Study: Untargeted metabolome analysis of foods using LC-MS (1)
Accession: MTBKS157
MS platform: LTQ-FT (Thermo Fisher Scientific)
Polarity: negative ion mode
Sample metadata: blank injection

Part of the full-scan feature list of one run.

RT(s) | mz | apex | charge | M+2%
5708 | 564.120 | 8.4e2 | - | -
5708 | 634.142 | 8.2e2 | - | -
5708 | 810.438 | 7.5e2 | - | -
5708 | 822.462 | 6.9e2 | - | -
5708 | 774.459 | 5.8e2 | - | -
5710 | 1343.902 | 1.8e3 | - | -
5710 | 854.452 | 1.3e3 | - | -
5710 | 552.430 | 1.3e3 | - | -
5710 | 844.398 | 1.3e3 | - | -
5710 | 613.810 | 1.3e3 | - | -
5710 | 558.586 | 7.7e2 | - | -
5710 | 560.133 | 6.9e2 | - | -
5710 | 251.071 | 6.9e2 | - | -
5710 | 424.947 | 6.6e2 | - | -
5710 | 877.390 | 6.4e2 | - | -
5710 | 297.823 | 5.3e2 | - | -
5710 | 435.242 | 4.6e2 | - | -
5713 | 448.542 | 9.4e2 | - | -
5716 | 439.219 | 1.5e3 | - | -
5716 | 267.233 | 1.3e3 | - | -
5716 | 675.524 | 7.9e2 | - | -
5716 | 344.271 | 7.3e2 | - | -
5716 | 394.588 | 6.2e2 | - | -
5716 | 460.358 | 4.9e2 | - | -
5719 | 358.250 | 7.3e2 | - | -
5719 | 359.262 | 5.7e2 | - | -
5721 | 454.273 | 7.5e2 | - | -
5724 | 285.029 | 6.0e2 | - | -
5724 | 394.598 | 5.9e2 | - | -
5727 | 613.824 | 1.2e3 | - | -
5727 | 690.548 | 1.0e3 | - | -
5727 | 445.221 | 8.7e2 | - | -
5727 | 295.228 | 8.1e2 | - | -
5727 | 489.193 | 7.9e2 | - | -
5727 | 251.238 | 7.0e2 | - | -
5727 | 789.195 | 6.4e2 | - | -
5730 | 407.284 | 1.9e3 | - | -
5730 | 311.169 | 1.1e3 | - | -
5730 | 613.786 | 1.0e3 | - | -
5730 | 341.215 | 8.9e2 | - | -
5730 | 552.138 | 6.4e2 | - | -
5730 | 689.503 | 6.1e2 | - | -
5730 | 297.047 | 6.1e2 | - | -
5730 | 1033.841 | 5.4e2 | - | -
5733 | 403.252 | 1.6e3 | - | -
5733 | 329.252 | 9.9e2 | - | -
5733 | 399.252 | 8.1e2 | - | -
5733 | 661.544 | 7.5e2 | - | -
5733 | 737.487 | 6.9e2 | - | -
5733 | 225.222 | 6.6e2 | - | -
5733 | 692.521 | 6.1e2 | - | -
5733 | 489.210 | 5.7e2 | - | -
5733 | 1365.977 | 5.2e2 | - | -
5733 | 430.247 | 5.1e2 | - | -
5733 | 327.218 | 4.9e2 | - | -
5736 | 421.245 | 1.1e3 | - | -
5736 | 513.238 | 7.5e2 | - | -
5736 | 435.224 | 5.0e2 | - | -
5739 | 371.226 | 1.2e3 | - | -
5739 | 789.163 | 8.3e2 | - | -
5739 | 398.258 | 5.8e2 | - | -
5739 | 357.210 | 4.6e2 | - | -
5742 | 1110.353 | 7.8e2 | - | -
5742 | 361.278 | 7.0e2 | - | -
5742 | 597.314 | 6.8e2 | - | -
5742 | 424.935 | 4.9e2 | - | -
5745 | 407.284 | 1.9e3 | - | -
5745 | 450.790 | 6.6e2 | - | -
5745 | 425.213 | 5.0e2 | - | -
5745 | 502.197 | 5.0e2 | - | -
5748 | 521.201 | 6.5e2 | - | -
5748 | 359.262 | 4.9e2 | - | -
5748 | 299.202 | 4.9e2 | - | -
5750 | 399.252 | 8.1e2 | - | -
5750 | 454.274 | 7.7e2 | - | -
5750 | 447.297 | 5.9e2 | - | -
5750 | 747.527 | 5.6e2 | - | -
5750 | 314.242 | 4.9e2 | - | -
5753 | 353.215 | 1.9e3 | - | -
5753 | 269.212 | 1.1e3 | - | -
5753 | 285.029 | 8.4e2 | - | -
5753 | 232.925 | 5.9e2 | - | -
5753 | 281.070 | 5.8e2 | - | -
5756 | 397.255 | 2.0e3 | - | -
5756 | 325.184 | 1.2e3 | - | -
5756 | 475.232 | 9.6e2 | - | -
5756 | 325.257 | 8.7e2 | - | -
5756 | 375.257 | 7.9e2 | - | -
5756 | 394.590 | 7.8e2 | - | -
5756 | 281.249 | 7.2e2 | - | -
5756 | 677.539 | 6.3e2 | - | -
5756 | 444.245 | 5.9e2 | - | -
5756 | 408.287 | 5.7e2 | - | -
5756 | 499.222 | 4.9e2 | - | -
5759 | 408.268 | 1.4e3 | - | -
5759 | 424.946 | 9.6e2 | - | -
5759 | 1381.036 | 8.1e2 | - | -
5759 | 489.211 | 4.7e2 | - | -
5762 | 613.810 | 1.4e3 | - | -
5762 | 343.231 | 9.2e2 | - | -
